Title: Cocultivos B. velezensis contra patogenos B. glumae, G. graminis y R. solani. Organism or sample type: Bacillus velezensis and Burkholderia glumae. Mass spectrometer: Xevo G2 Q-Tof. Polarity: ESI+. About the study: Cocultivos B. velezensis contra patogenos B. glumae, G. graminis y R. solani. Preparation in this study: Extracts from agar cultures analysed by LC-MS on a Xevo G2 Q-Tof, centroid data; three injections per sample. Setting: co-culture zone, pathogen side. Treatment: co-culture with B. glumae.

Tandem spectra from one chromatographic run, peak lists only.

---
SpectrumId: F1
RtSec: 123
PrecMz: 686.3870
peak_list:
  167.0807: 13
  182.1187: 35
  193.0981: 16
  198.1513: 13
  209.1300: 16
  210.1121: 13
  211.1090: 18
  227.1421: 58
  229.1035: 14
  229.1600: 100
  230.1672: 30
  237.1271: 37
  255.0833: 14
  255.1384: 27
  299.2029: 35
  309.1786: 14
  309.1960: 17
  327.1903: 16

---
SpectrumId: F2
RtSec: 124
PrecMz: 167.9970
peak_list:
  77.0407: 48
  79.0606: 20
  80.0547: 12
  83.0484: 12
  83.0899: 8
  91.0572: 24
  92.0529: 26
  93.0667: 13
  95.0687: 12
  108.0074: 11
  109.0132: 42
  110.0148: 17
  124.0256: 40
  128.0638: 12
  135.0166: 100
  136.0260: 21
  152.0710: 15
  165.0758: 13

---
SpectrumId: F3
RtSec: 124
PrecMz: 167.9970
peak_list:
  77.0413: 39
  79.0570: 28
  83.0521: 32
  91.0502: 9
  92.0603: 14
  93.0639: 15
  94.0655: 11
  105.0629: 16
  106.9937: 14
  108.0076: 9
  109.0139: 43
  110.0200: 12
  115.0578: 9
  116.0141: 12
  119.0881: 12
  135.0178: 100
  135.0898: 20
  136.0279: 21

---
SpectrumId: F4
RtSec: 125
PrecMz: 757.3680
peak_list:
  107.0513: 3
  130.0552: 3
  135.0824: 16
  147.0924: 3
  154.1662: 2
  204.0699: 2
  209.1215: 19
  285.1342: 2
  290.0901: 2
  290.1412: 6
  322.1877: 4
  326.2337: 3
  393.2569: 3
  442.2605: 2
  458.2304: 3
  728.3486: 2
  741.5676: 2
  757.3608: 100

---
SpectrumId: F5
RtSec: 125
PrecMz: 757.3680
peak_list:
  107.0527: 14
  135.0839: 48
  156.0646: 4
  161.0951: 3
  173.0923: 5
  209.1235: 22
  223.1711: 3
  229.1599: 5
  283.1216: 4
  315.2144: 6
  345.0003: 3
  348.1797: 3
  397.1617: 6
  543.6396: 3
  642.3799: 3
  678.3660: 3
  714.1232: 3
  757.3578: 100

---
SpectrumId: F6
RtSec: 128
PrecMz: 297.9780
peak_list:
  59.9946: 8
  77.0434: 15
  88.0214: 16
  91.0587: 15
  116.0559: 14
  122.0110: 13
  123.0798: 10
  134.0089: 32
  144.9534: 16
  161.1002: 11
  162.9977: 11
  165.9794: 100
  167.9981: 19
  178.9147: 13
  188.0218: 9
  198.9619: 15
  223.1343: 10
  228.0758: 12

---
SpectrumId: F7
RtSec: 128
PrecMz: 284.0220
peak_list:
  59.9924: 12
  86.0063: 8
  88.0233: 100
  110.0598: 7
  111.0617: 5
  116.0568: 39
  122.0583: 10
  128.0753: 5
  138.0537: 9
  139.0480: 6
  140.0520: 5
  184.1090: 5
  184.1257: 5
  199.9613: 6
  224.0410: 6
  238.0611: 5
  238.2186: 6
  241.0736: 18

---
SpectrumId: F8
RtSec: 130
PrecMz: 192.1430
peak_list:
  77.0400: 15
  91.0571: 100
  94.0680: 17
  106.0673: 35
  107.0748: 42
  108.0842: 9
  119.0513: 21
  119.0749: 14
  120.0826: 84
  121.0867: 22
  122.1019: 17
  132.0847: 10
  134.0998: 67
  135.0472: 15
  135.1009: 12
  148.1147: 18
  149.1216: 9
  150.0557: 9

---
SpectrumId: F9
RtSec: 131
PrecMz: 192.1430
peak_list:
  77.0380: 12
  91.0570: 100
  92.0505: 12
  94.0683: 17
  105.0743: 9
  106.0688: 29
  107.0740: 8
  108.0796: 12
  117.0653: 10
  118.0687: 11
  119.0546: 15
  120.0840: 36
  121.0901: 21
  122.0988: 20
  134.0996: 71
  135.1032: 13
  148.1114: 12
  174.1301: 7

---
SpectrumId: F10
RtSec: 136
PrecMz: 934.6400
peak_list:
  228.1367: 1
  353.2018: 1
  381.1947: 1
  462.3728: 11
  463.3709: 4
  481.3611: 1
  609.3337: 1
  678.4955: 19
  679.5072: 8
  680.5302: 1
  692.6375: 2
  706.4764: 1
  706.5118: 1
  724.4874: 1
  821.5577: 11
  822.5682: 3
  823.5401: 1
  934.6440: 100

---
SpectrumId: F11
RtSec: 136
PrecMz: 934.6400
peak_list:
  257.1271: 1
  326.3050: 1
  353.2039: 1
  354.2022: 1
  422.3764: 1
  462.3723: 15
  463.3741: 3
  531.4299: 1
  609.3379: 1
  611.3531: 1
  678.4978: 19
  679.4905: 8
  680.5101: 1
  701.0450: 1
  821.5605: 8
  822.5564: 3
  822.5941: 1
  934.6432: 100

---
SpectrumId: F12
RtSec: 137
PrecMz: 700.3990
peak_list:
  126.0943: 33
  154.0883: 18
  165.1018: 10
  183.1182: 14
  196.1387: 16
  209.1342: 29
  211.1078: 14
  212.1680: 21
  217.1068: 10
  225.1615: 14
  227.1407: 58
  229.1556: 100
  237.1248: 67
  255.1324: 19
  313.2153: 20
  341.2143: 20
  360.1955: 9
  384.1804: 14

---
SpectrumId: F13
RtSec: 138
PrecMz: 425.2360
peak_list:
  105.0621: 22
  130.0673: 23
  132.0806: 17
  136.0745: 22
  136.0820: 16
  156.1408: 19
  158.0992: 77
  159.1048: 14
  167.9961: 19
  174.1320: 70
  245.1149: 28
  245.1600: 28
  259.0932: 100
  259.1295: 16
  279.1393: 22
  331.2232: 32
  407.2280: 13
  409.2359: 14

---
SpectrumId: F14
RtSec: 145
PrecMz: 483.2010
peak_list:
  110.0746: 6
  117.1511: 6
  174.1278: 5
  178.0958: 6
  182.1295: 6
  220.1721: 4
  223.9474: 5
  235.1130: 5
  302.1738: 4
  323.1755: 4
  335.0921: 4
  358.9622: 4
  396.2608: 7
  420.1399: 4
  425.7902: 14
  426.7003: 12
  426.7857: 11
  483.2044: 100

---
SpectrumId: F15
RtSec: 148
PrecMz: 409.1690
peak_list:
  91.0555: 8
  138.1330: 8
  150.0983: 7
  150.1273: 11
  161.1058: 7
  169.1082: 12
  183.1674: 9
  185.0695: 7
  186.0959: 11
  189.0601: 7
  198.1025: 9
  205.0107: 8
  205.0846: 12
  212.1304: 7
  242.0233: 7
  262.0040: 11
  286.1859: 8
  409.1711: 100

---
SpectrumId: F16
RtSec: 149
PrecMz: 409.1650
peak_list:
  88.0722: 3
  97.0669: 3
  122.1148: 4
  151.0827: 2
  159.1057: 5
  165.1331: 2
  174.9821: 6
  190.1250: 3
  192.0967: 5
  216.0981: 3
  244.1218: 4
  268.2001: 4
  289.1075: 3
  294.2137: 4
  333.2250: 3
  353.1821: 10
  381.4217: 6
  409.1679: 100

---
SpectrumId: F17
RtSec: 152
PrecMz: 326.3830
peak_list:
  88.0254: 4
  116.0551: 11
  121.9131: 2
  149.9457: 3
  151.9436: 1
  184.2104: 5
  186.2253: 62
  187.2285: 6
  209.8771: 27
  210.8763: 2
  225.8955: 2
  227.8885: 9
  229.8818: 1
  245.8948: 4
  326.3827: 100

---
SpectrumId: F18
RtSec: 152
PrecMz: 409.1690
peak_list:
  95.0879: 14
  105.0717: 10
  116.0539: 6
  118.9433: 6
  126.0935: 7
  137.1205: 19
  143.0361: 9
  147.1181: 7
  157.1100: 6
  172.1170: 9
  182.1562: 6
  201.1552: 6
  260.9723: 7
  298.8105: 6
  321.2033: 9
  352.2825: 22
  353.2589: 8
  409.1686: 100

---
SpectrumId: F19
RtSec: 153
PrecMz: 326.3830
peak_list:
  88.0229: 6
  116.0562: 11
  117.0562: 2
  121.9131: 1
  149.9485: 3
  151.9397: 2
  184.2083: 5
  186.2252: 53
  187.2266: 4
  207.8822: 1
  209.8766: 24
  209.9087: 1
  227.8880: 14
  245.8979: 2
  326.3832: 100

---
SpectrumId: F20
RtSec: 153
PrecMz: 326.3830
peak_list:
  85.1062: 2
  88.0244: 9
  100.0815: 2
  116.0551: 16
  117.0565: 2
  121.9122: 2
  149.9452: 2
  151.9437: 2
  184.2113: 6
  186.2245: 64
  187.2264: 4
  207.8894: 2
  209.8783: 22
  210.8766: 2
  211.8754: 2
  227.8871: 17
  228.8891: 2
  326.3833: 100

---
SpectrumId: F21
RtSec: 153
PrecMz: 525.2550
peak_list:
  77.0400: 2
  91.0575: 4
  93.0714: 4
  107.0495: 4
  107.0884: 2
  131.0883: 2
  155.0915: 3
  198.1217: 2
  201.1428: 4
  213.0912: 4
  217.1213: 5
  218.1916: 2
  241.0848: 5
  243.1038: 3
  363.2014: 18
  407.2233: 100
  408.2249: 18
  409.2171: 3

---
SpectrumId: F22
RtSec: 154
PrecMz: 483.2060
peak_list:
  107.0534: 25
  135.0829: 100
  141.1132: 10
  167.0881: 7
  173.0997: 17
  174.1020: 11
  174.1255: 8
  209.1247: 34
  231.1177: 16
  258.0147: 7
  270.2763: 7
  281.1237: 6
  359.2594: 6
  408.7837: 16
  422.3899: 6
  423.1827: 36
  424.1859: 17
  483.2045: 18

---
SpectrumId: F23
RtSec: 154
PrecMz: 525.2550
peak_list:
  83.0863: 12
  105.0731: 6
  116.0570: 3
  117.0744: 3
  119.0863: 2
  122.0643: 3
  131.0849: 4
  146.0652: 3
  169.0988: 3
  173.0978: 4
  206.0677: 5
  213.1052: 5
  217.1237: 2
  241.0851: 5
  363.1928: 5
  365.2003: 3
  407.2228: 100
  408.2281: 20

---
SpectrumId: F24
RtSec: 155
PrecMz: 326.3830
peak_list:
  88.0238: 20
  100.0774: 5
  115.0553: 4
  116.0557: 44
  118.0558: 6
  123.9059: 4
  149.9456: 11
  151.9432: 8
  186.2245: 51
  187.2308: 3
  207.8813: 6
  209.8768: 59
  210.8730: 4
  211.8645: 5
  227.8889: 32
  228.8860: 3
  245.9020: 11
  326.3823: 100

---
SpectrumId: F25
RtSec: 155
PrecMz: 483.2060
peak_list:
  95.0542: 8
  100.0824: 11
  107.0521: 17
  110.0948: 11
  131.0819: 11
  135.0842: 100
  136.0805: 11
  145.0661: 8
  173.0999: 45
  174.0985: 15
  207.1148: 15
  209.1194: 30
  347.8275: 13
  423.1866: 47
  424.1826: 23
  425.1965: 7
  425.7890: 8
  483.2088: 30

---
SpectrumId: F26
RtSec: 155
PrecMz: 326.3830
peak_list:
  59.9923: 6
  85.1020: 4
  88.0243: 19
  100.0785: 11
  116.0558: 63
  117.0555: 5
  149.0230: 4
  149.9489: 20
  184.2138: 6
  186.2263: 65
  187.2289: 11
  209.8770: 100
  210.8777: 17
  211.8766: 4
  227.8877: 45
  245.9047: 4
  268.9076: 3
  326.3820: 88

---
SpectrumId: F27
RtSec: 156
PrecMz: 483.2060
peak_list:
  107.0497: 11
  135.0816: 100
  145.0760: 6
  161.1003: 8
  165.1407: 6
  173.0957: 37
  174.0983: 11
  197.1187: 11
  205.0300: 5
  209.1186: 36
  220.1721: 6
  258.0772: 6
  274.2538: 18
  331.2032: 6
  405.3567: 5
  407.1988: 6
  423.1791: 82
  424.1839: 16

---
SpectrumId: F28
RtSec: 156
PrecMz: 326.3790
peak_list:
  88.0243: 29
  90.0203: 4
  116.0565: 52
  117.0539: 5
  148.0212: 5
  149.9451: 18
  151.9461: 4
  167.9102: 6
  186.2258: 33
  187.2301: 6
  193.0181: 7
  207.8864: 4
  209.8755: 100
  210.8774: 11
  214.0848: 5
  227.8872: 66
  245.8981: 16
  284.1256: 5

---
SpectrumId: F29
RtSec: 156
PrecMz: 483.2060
peak_list:
  91.0615: 3
  107.0517: 20
  107.0786: 3
  132.0797: 6
  135.0832: 100
  145.1040: 5
  148.0736: 3
  155.0880: 3
  173.0985: 37
  174.1039: 3
  180.0408: 3
  208.0905: 10
  209.1213: 36
  302.1887: 4
  328.9347: 5
  423.1865: 42
  424.1797: 11
  483.2102: 19

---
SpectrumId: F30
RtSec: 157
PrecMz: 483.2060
peak_list:
  130.0775: 6
  131.0826: 5
  135.0824: 89
  136.0933: 9
  138.0913: 5
  173.1013: 100
  209.1209: 62
  222.1543: 8
  293.1556: 8
  360.8755: 8
  388.7794: 5
  389.2705: 5
  407.7625: 11
  408.7845: 5
  423.1861: 88
  425.1789: 9
  441.2998: 7
  483.2034: 19

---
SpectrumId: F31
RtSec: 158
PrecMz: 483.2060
peak_list:
  107.0452: 8
  107.0543: 15
  117.0703: 9
  135.0831: 100
  136.0833: 11
  136.0966: 7
  173.1001: 27
  177.1312: 6
  193.0938: 7
  209.1176: 12
  224.0428: 8
  275.2140: 7
  287.1545: 7
  302.1851: 7
  325.2023: 7
  423.1728: 60
  423.2112: 14
  483.2072: 37

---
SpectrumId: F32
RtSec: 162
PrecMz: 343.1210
peak_list:
  125.0269: 31
  133.0710: 85
  153.0216: 41
  227.1229: 26
  239.0675: 26
  254.0910: 26
  270.0559: 30
  281.0852: 100
  282.0903: 92
  283.0970: 65
  285.0837: 59
  299.0937: 67
  309.0793: 80
  311.0526: 37
  313.0468: 30
  313.0545: 28
  313.0756: 86
  328.0859: 25

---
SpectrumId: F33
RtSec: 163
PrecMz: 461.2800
peak_list:
  168.0737: 1
  191.1118: 1
  232.2093: 12
  233.2107: 2
  275.2068: 2
  299.2090: 1
  329.2228: 2
  343.2051: 8
  344.2055: 1
  386.2441: 1
  386.2748: 1
  398.2415: 6
  399.2504: 2
  416.2532: 10
  417.2539: 2
  443.2629: 6
  444.2636: 2
  461.2760: 100

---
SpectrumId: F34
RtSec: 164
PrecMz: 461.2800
peak_list:
  137.0326: 1
  195.0797: 1
  232.2088: 14
  233.2119: 3
  298.1830: 2
  299.2133: 2
  315.2102: 1
  343.2019: 7
  344.2115: 1
  361.2187: 1
  386.2423: 3
  398.2447: 4
  415.2762: 1
  416.2572: 15
  417.2610: 3
  443.2613: 6
  444.2604: 2
  461.2777: 100

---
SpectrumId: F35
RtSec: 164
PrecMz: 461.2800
peak_list:
  137.0341: 2
  138.0179: 2
  141.0645: 2
  168.0740: 2
  195.0760: 1
  232.2096: 13
  298.1882: 1
  299.2122: 2
  343.1954: 4
  344.2039: 3
  386.2431: 4
  387.2372: 1
  398.2477: 5
  416.2545: 13
  417.2592: 3
  443.2688: 8
  444.2623: 3
  461.2786: 100

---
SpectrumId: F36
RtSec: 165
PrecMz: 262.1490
peak_list:
  146.0651: 3
  146.0984: 3
  160.1154: 3
  186.0938: 11
  187.1017: 16
  188.1089: 5
  202.1263: 6
  203.1333: 14
  206.0846: 3
  232.1011: 12
  246.1166: 100
  247.1223: 31
  248.1239: 2
  262.1484: 27

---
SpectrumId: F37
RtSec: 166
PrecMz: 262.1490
peak_list:
  130.0689: 2
  131.0763: 3
  146.0655: 2
  146.0990: 4
  160.1155: 2
  172.0777: 3
  173.0869: 2
  186.0950: 10
  187.1016: 13
  188.1044: 3
  202.1234: 4
  203.1336: 14
  205.0758: 2
  232.1001: 14
  246.1172: 100
  247.1234: 28
  248.1278: 3
  262.1486: 27

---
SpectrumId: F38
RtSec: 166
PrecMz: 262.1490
peak_list:
  117.0729: 2
  145.0688: 2
  146.1008: 3
  160.1146: 3
  172.0784: 3
  173.0860: 3
  186.0949: 13
  187.1015: 14
  188.1081: 6
  202.1255: 3
  203.1352: 16
  205.0775: 3
  206.0820: 5
  232.1006: 14
  246.1169: 100
  247.1226: 34
  248.1220: 3
  262.1496: 30

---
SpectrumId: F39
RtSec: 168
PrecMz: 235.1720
peak_list:
  70.0636: 6
  81.0462: 4
  82.0509: 19
  83.0631: 15
  93.0473: 37
  98.0611: 4
  104.9627: 9
  105.0737: 6
  107.0761: 3
  110.0741: 100
  111.0701: 6
  121.0454: 7
  123.0093: 4
  162.1044: 10
  167.9966: 5
  181.1086: 9
  200.1535: 5
  205.0896: 8

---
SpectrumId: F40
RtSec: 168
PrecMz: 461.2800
peak_list:
  120.0861: 4
  135.0845: 4
  140.0797: 5
  170.0899: 6
  191.1224: 7
  196.0724: 7
  219.0916: 14
  232.2097: 26
  233.2085: 4
  292.6787: 4
  321.2169: 9
  324.7184: 5
  343.2036: 9
  361.2103: 5
  416.2551: 27
  417.2486: 6
  443.2661: 5
  461.2793: 100

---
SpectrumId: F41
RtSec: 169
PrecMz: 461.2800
peak_list:
  91.0579: 4
  110.0863: 4
  111.0748: 4
  133.1037: 4
  153.1428: 4
  178.1713: 5
  213.1320: 3
  226.1804: 4
  232.1038: 3
  232.2166: 25
  264.0324: 4
  329.2280: 4
  386.2441: 6
  398.2385: 7
  398.2567: 6
  416.2536: 7
  417.2491: 13
  461.2751: 100

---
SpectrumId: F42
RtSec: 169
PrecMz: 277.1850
peak_list:
  91.0638: 25
  123.0529: 28
  132.9067: 29
  133.9168: 100
  134.9171: 21
  149.9120: 83
  150.9170: 37
  151.9257: 24
  167.9191: 100
  169.9453: 17
  179.1095: 77
  185.9278: 21
  201.0598: 17
  206.0935: 17
  219.1467: 34
  230.0783: 34
  235.1765: 79
  236.1855: 19

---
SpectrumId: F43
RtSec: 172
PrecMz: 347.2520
peak_list:
  105.0733: 2
  117.0588: 8
  118.0661: 10
  130.0712: 2
  132.0833: 24
  134.0995: 5
  135.0912: 3
  144.0842: 9
  145.0898: 5
  158.1015: 15
  159.1049: 10
  160.1077: 2
  174.1313: 100
  175.1329: 9
  317.2030: 6
  331.2179: 3

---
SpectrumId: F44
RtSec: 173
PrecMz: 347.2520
peak_list:
  118.0648: 12
  130.0679: 3
  132.0833: 29
  134.0989: 4
  144.0859: 10
  145.0907: 6
  158.0996: 11
  159.1048: 7
  160.1112: 3
  174.1315: 100
  175.1319: 9
  175.1433: 2
  317.2059: 5
  331.2198: 4
  347.2516: 11

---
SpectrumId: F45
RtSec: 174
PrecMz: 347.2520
peak_list:
  91.0563: 2
  118.0677: 9
  132.0827: 18
  134.0979: 5
  143.0739: 3
  144.0834: 5
  145.0907: 4
  157.1037: 3
  158.0986: 10
  159.1086: 8
  174.1306: 100
  175.1349: 7
  288.1616: 2
  317.2210: 3
  347.2541: 14

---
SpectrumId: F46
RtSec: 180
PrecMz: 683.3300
peak_list:
  126.1293: 2
  133.0649: 4
  158.1313: 2
  196.0882: 3
  263.1400: 6
  320.0490: 4
  322.1698: 4
  368.2572: 3
  380.1273: 2
  406.1919: 3
  416.1384: 3
  429.0858: 5
  455.1935: 2
  461.2627: 4
  518.8275: 3
  534.3724: 3
  563.2792: 5
  683.3212: 100

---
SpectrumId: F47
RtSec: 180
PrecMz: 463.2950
peak_list:
  68.0121: 3
  69.0684: 6
  116.0547: 13
  134.0997: 3
  174.1276: 4
  184.0612: 3
  190.1384: 3
  215.1149: 3
  216.0961: 6
  228.1606: 6
  234.2266: 11
  245.0819: 12
  347.8161: 8
  401.2631: 4
  417.2836: 7
  418.2677: 19
  445.2852: 8
  463.2961: 100

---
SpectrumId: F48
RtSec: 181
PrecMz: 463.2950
peak_list:
  105.0389: 5
  137.0483: 5
  195.0771: 11
  234.2157: 16
  235.2257: 6
  236.2223: 6
  245.0779: 11
  269.1322: 7
  281.3003: 3
  294.1519: 4
  330.8358: 3
  345.2169: 17
  345.8279: 6
  400.2475: 5
  417.2615: 12
  418.2747: 9
  445.2907: 6
  463.2947: 100

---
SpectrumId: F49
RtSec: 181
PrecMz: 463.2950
peak_list:
  89.0612: 4
  105.0805: 7
  118.0593: 5
  131.0920: 6
  162.0378: 6
  164.1494: 4
  174.1380: 7
  184.1048: 7
  195.0997: 4
  205.1421: 10
  239.1891: 5
  245.0862: 26
  278.1182: 5
  348.8292: 5
  419.2830: 5
  435.3031: 16
  445.5134: 4
  463.2963: 100

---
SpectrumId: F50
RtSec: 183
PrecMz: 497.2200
peak_list:
  116.0512: 6
  120.0911: 4
  121.1134: 4
  123.9836: 6
  129.0533: 8
  135.0784: 4
  142.1227: 11
  173.0318: 4
  180.1455: 4
  199.1002: 4
  223.1116: 5
  226.1679: 4
  243.9910: 4
  289.3507: 4
  296.1815: 18
  327.2044: 4
  411.1853: 6
  497.2209: 100

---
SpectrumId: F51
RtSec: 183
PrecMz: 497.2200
peak_list:
  117.0754: 4
  119.0859: 4
  128.1122: 5
  135.0547: 5
  138.0152: 6
  145.1071: 10
  161.1177: 5
  186.0757: 8
  200.1043: 6
  217.1064: 5
  242.1579: 5
  256.1702: 11
  265.1056: 6
  290.1377: 6
  367.1416: 5
  385.3384: 5
  393.2995: 7
  497.2168: 100

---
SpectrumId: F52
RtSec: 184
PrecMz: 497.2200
peak_list:
  93.0737: 6
  132.0527: 5
  132.0905: 5
  138.1125: 6
  156.1349: 11
  205.0882: 5
  221.1783: 15
  256.1727: 6
  257.1754: 5
  279.0908: 5
  326.8099: 14
  332.1810: 8
  351.9224: 5
  368.1060: 8
  387.7032: 6
  479.2518: 5
  482.2436: 6
  497.2164: 100

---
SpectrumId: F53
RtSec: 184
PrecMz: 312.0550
peak_list:
  59.9939: 6
  88.0244: 96
  89.0247: 3
  90.0229: 2
  116.0558: 100
  117.0544: 2
  127.0798: 3
  130.0634: 2
  140.1138: 6
  145.0081: 3
  167.9890: 2
  209.8777: 11
  210.8758: 4
  211.8879: 2
  227.8890: 3
  229.8882: 4
  229.9496: 3
  229.9859: 3

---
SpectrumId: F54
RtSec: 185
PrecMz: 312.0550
peak_list:
  88.0244: 82
  107.0834: 5
  116.0547: 100
  117.0576: 7
  132.0830: 6
  147.0096: 6
  166.9862: 4
  167.0602: 10
  167.9981: 5
  183.1011: 5
  198.1331: 7
  209.8825: 25
  210.8770: 8
  211.8751: 12
  228.9006: 5
  229.8869: 12
  229.9679: 5
  234.0107: 7

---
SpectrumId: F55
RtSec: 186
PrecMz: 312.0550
peak_list:
  83.0867: 8
  88.0240: 81
  90.0227: 6
  107.0705: 4
  116.0551: 100
  117.0542: 10
  145.0120: 13
  149.8969: 11
  166.9879: 8
  180.9187: 4
  209.1293: 5
  209.8788: 8
  210.8790: 16
  211.8789: 16
  216.9502: 6
  227.8915: 12
  239.1364: 5
  247.9094: 5

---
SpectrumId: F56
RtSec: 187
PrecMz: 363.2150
peak_list:
  77.0375: 10
  79.0562: 9
  91.0573: 5
  105.0691: 18
  108.0843: 7
  133.1047: 6
  143.0902: 9
  153.0696: 4
  159.0852: 9
  165.0747: 8
  190.1435: 5
  196.0535: 4
  205.1142: 4
  236.0734: 5
  249.1956: 5
  276.9039: 5
  318.1725: 5
  363.2178: 100

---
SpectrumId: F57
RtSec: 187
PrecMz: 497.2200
peak_list:
  99.1373: 6
  135.0764: 9
  149.0423: 6
  159.0824: 6
  176.1025: 6
  178.0819: 11
  179.1516: 6
  185.1169: 6
  186.1126: 10
  198.1512: 7
  218.1161: 11
  221.0285: 7
  245.1367: 6
  256.1392: 6
  296.1220: 7
  349.2238: 6
  426.0757: 24
  497.2191: 100

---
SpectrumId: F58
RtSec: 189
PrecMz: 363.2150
peak_list:
  88.0752: 10
  111.0530: 8
  125.0570: 8
  129.0694: 8
  136.0752: 10
  143.0891: 11
  158.0940: 17
  170.1017: 8
  178.0721: 12
  179.0907: 10
  186.0501: 17
  194.0145: 8
  221.1700: 8
  234.9006: 8
  234.9646: 9
  244.1907: 9
  333.7212: 8
  363.2105: 100

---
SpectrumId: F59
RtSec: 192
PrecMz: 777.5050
peak_list:
  215.0921: 1
  259.1176: 4
  303.1443: 10
  305.1585: 1
  347.1711: 15
  348.1740: 1
  349.1924: 2
  391.1959: 14
  392.2031: 1
  393.2165: 1
  435.2236: 12
  436.2254: 2
  437.2346: 2
  479.2519: 6
  541.3800: 1
  567.3024: 2
  629.4305: 1
  777.5013: 100

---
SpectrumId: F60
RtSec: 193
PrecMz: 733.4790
peak_list:
  171.0704: 1
  215.0919: 5
  259.1172: 11
  261.1365: 1
  303.1467: 20
  305.1584: 3
  347.1721: 28
  348.1741: 4
  349.1862: 5
  391.1984: 21
  392.2041: 3
  393.2100: 3
  435.2236: 13
  436.2289: 2
  497.3465: 2
  523.2809: 2
  541.3806: 1
  733.4771: 100

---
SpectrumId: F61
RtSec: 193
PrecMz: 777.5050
peak_list:
  215.0928: 2
  259.1217: 6
  303.1445: 12
  305.1583: 2
  347.1706: 18
  348.1741: 1
  349.1856: 1
  391.1983: 17
  392.2001: 2
  393.2124: 3
  435.2219: 14
  436.2258: 1
  437.2315: 2
  479.2487: 4
  567.3082: 2
  585.4152: 1
  629.4310: 1
  777.5024: 100

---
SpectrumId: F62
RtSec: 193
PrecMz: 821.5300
peak_list:
  215.0924: 1
  259.1201: 3
  303.1459: 7
  304.1508: 1
  347.1699: 11
  348.1776: 1
  349.1801: 1
  391.1968: 13
  392.2074: 1
  393.2097: 1
  435.2264: 12
  436.2288: 2
  479.2504: 8
  523.2763: 3
  541.3777: 1
  585.3934: 1
  629.4165: 1
  821.5299: 100

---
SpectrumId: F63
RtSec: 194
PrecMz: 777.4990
peak_list:
  215.0899: 2
  259.1194: 6
  261.1303: 1
  303.1467: 12
  305.1583: 1
  347.1714: 16
  348.1766: 2
  349.1841: 3
  391.1961: 15
  392.1985: 2
  393.2120: 2
  435.2263: 12
  436.2242: 2
  479.2498: 6
  481.2588: 1
  541.3812: 1
  567.3065: 2
  777.5016: 100

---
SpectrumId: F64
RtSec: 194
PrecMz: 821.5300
peak_list:
  259.1215: 3
  303.1441: 7
  304.1456: 1
  305.1622: 2
  347.1732: 12
  348.1751: 2
  349.1834: 1
  391.1971: 12
  392.2061: 2
  393.2095: 1
  435.2244: 9
  437.2404: 2
  479.2519: 7
  480.2479: 1
  523.2820: 5
  585.3958: 1
  611.3138: 1
  821.5298: 100

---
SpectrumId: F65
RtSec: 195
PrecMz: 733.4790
peak_list:
  215.0933: 5
  259.1195: 10
  261.1362: 1
  303.1451: 17
  304.1519: 2
  305.1552: 3
  347.1726: 20
  348.1725: 3
  349.1865: 4
  391.1988: 17
  392.1934: 3
  393.2085: 2
  435.2261: 15
  436.2285: 2
  523.2787: 4
  524.2880: 1
  541.3811: 2
  733.4783: 100

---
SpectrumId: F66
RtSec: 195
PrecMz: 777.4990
peak_list:
  259.1233: 6
  303.1457: 12
  305.1574: 1
  347.1693: 18
  348.1733: 2
  349.1849: 2
  391.1995: 17
  392.2026: 3
  393.2087: 1
  435.2259: 13
  436.2284: 2
  437.2323: 1
  479.2508: 6
  480.2491: 1
  541.3772: 1
  567.3007: 1
  629.4246: 1
  777.5031: 100

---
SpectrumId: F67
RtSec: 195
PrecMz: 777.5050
peak_list:
  215.0908: 2
  259.1196: 6
  261.1331: 2
  303.1448: 13
  304.1447: 2
  305.1589: 2
  347.1720: 17
  348.1730: 2
  349.1877: 2
  391.1973: 16
  392.1978: 3
  393.2062: 2
  435.2245: 13
  436.2251: 2
  437.2357: 2
  479.2492: 7
  541.3749: 1
  777.5004: 100

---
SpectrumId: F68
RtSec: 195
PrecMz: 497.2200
peak_list:
  79.0547: 8
  97.0238: 6
  135.0805: 100
  137.0517: 5
  144.0978: 10
  145.0992: 16
  170.1177: 5
  173.0989: 31
  183.0795: 8
  209.1153: 23
  214.1598: 10
  240.1445: 12
  242.1577: 38
  256.0056: 7
  306.1699: 6
  328.1441: 7
  437.2043: 8
  438.2032: 19

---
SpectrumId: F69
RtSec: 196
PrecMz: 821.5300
peak_list:
  171.0604: 1
  215.0918: 2
  259.1232: 3
  303.1442: 10
  347.1722: 11
  348.1779: 2
  349.1857: 4
  391.1989: 10
  392.1990: 1
  393.2007: 1
  435.2250: 8
  479.2514: 6
  523.2748: 2
  541.3715: 4
  567.3051: 1
  585.4108: 2
  611.3319: 4
  821.5270: 100

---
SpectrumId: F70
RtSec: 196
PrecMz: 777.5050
peak_list:
  215.0906: 2
  259.1211: 7
  303.1466: 13
  304.1527: 2
  305.1596: 2
  347.1722: 15
  348.1768: 2
  349.1873: 2
  391.1978: 17
  392.2005: 2
  393.2047: 1
  435.2248: 12
  436.2244: 1
  437.2422: 1
  479.2511: 7
  541.3811: 1
  567.3026: 1
  777.5045: 100

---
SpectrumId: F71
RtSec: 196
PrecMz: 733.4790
peak_list:
  215.0934: 3
  259.1195: 8
  260.1231: 2
  261.1339: 2
  303.1446: 13
  347.1723: 23
  348.1784: 3
  349.1852: 3
  391.1981: 20
  392.2029: 3
  393.2225: 2
  435.2257: 13
  436.2291: 2
  523.2871: 3
  524.2827: 1
  541.3810: 2
  629.4272: 1
  733.4775: 100

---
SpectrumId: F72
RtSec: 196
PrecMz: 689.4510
peak_list:
  215.0917: 6
  220.0587: 2
  259.1196: 22
  260.1197: 2
  261.1316: 5
  303.1461: 28
  304.1479: 3
  305.1621: 5
  347.1724: 26
  348.1793: 3
  349.1858: 6
  391.1994: 21
  392.2020: 4
  393.2121: 2
  479.2530: 7
  480.2489: 2
  497.3541: 2
  689.4524: 100

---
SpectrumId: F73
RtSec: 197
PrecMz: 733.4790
peak_list:
  215.0929: 2
  259.1213: 10
  261.1349: 2
  303.1461: 17
  304.1497: 2
  305.1436: 1
  305.1631: 2
  347.1721: 26
  348.1762: 2
  349.1874: 3
  391.1982: 19
  392.1980: 2
  393.2098: 3
  435.2240: 11
  436.2273: 1
  437.2370: 1
  523.2792: 2
  733.4781: 100

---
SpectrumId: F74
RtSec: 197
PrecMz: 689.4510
peak_list:
  173.0791: 2
  174.1390: 3
  215.0914: 7
  259.1205: 16
  261.1361: 5
  303.1470: 28
  304.1485: 4
  305.1598: 4
  347.1727: 27
  348.1707: 2
  349.1829: 6
  391.1979: 17
  392.1960: 4
  409.3022: 1
  479.2529: 18
  480.2680: 3
  497.3568: 2
  689.4531: 100
